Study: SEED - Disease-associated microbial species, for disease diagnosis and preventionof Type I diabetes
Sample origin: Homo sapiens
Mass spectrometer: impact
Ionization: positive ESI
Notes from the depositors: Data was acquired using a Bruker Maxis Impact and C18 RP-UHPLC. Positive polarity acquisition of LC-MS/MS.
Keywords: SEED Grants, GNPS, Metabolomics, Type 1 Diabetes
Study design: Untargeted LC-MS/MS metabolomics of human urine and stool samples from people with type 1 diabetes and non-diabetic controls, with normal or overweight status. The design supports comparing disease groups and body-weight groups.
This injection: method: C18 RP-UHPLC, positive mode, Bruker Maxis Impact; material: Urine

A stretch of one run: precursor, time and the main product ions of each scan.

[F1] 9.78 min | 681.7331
strong (>30%): 681.7365 678.7344 678.4815 678.2314
medium (5-30%): 679.4811 679.0743 678.9827 667.4759 667.2242 365.1527

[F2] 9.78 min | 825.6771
strong (>30%): 825.6771 823.5989 823.2642 822.9296
medium (5-30%): 823.9326
weak (<5%): 822.5901 806.8183 806.5675 806.3184 806.0646

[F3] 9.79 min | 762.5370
strong (>30%): 762.5394 760.5557 760.2217 759.8875 759.5511
medium (5-30%): 760.8928 759.2863 759.0356 758.7861 747.7777

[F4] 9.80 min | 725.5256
strong (>30%): 725.5276
medium (5-30%): 723.1031 722.9044
weak (<5%): 723.5076 723.3031 722.7040 722.5114 714.5046 714.0969 438.3072

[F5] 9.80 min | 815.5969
strong (>30%): 815.5973
weak (<5%): 813.8191 813.5742 795.8159 795.5641 795.3126 795.0627 789.5722 789.2405 621.4454

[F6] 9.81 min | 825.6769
strong (>30%): 825.6786 823.2654
medium (5-30%): 823.9341 823.5994 822.9313
weak (<5%): 824.0862 822.5910 806.8254 806.5707 806.3192

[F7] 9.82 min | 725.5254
strong (>30%): 725.5259
medium (5-30%): 723.1043 722.9018
weak (<5%): 723.5048 723.3040 722.7043 722.5068 714.5005 714.3005 525.3757

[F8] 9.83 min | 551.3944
strong (>30%): 551.3955
weak (<5%): 503.3437 389.2655 337.1247 331.2301 142.9481

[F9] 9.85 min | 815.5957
strong (>30%): 815.5967
weak (<5%): 813.5775 795.8126 795.5629 795.3105 621.4445 563.4020 505.3593 447.3135 283.2769

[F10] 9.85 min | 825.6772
strong (>30%): 825.6781
medium (5-30%): 823.9351 823.5986 823.2651 822.9303
weak (<5%): 824.0838 822.5891 806.8172 806.5672 806.3182

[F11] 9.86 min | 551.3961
strong (>30%): 551.3962
weak (<5%): 549.3892 505.3584 447.3134 389.2740 371.2522 142.9445

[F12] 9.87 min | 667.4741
strong (>30%): 667.4753
medium (5-30%): 665.4590 664.9556 664.7107 664.4669 658.4590 525.3770
weak (<5%): 664.6585 663.9688 496.3510
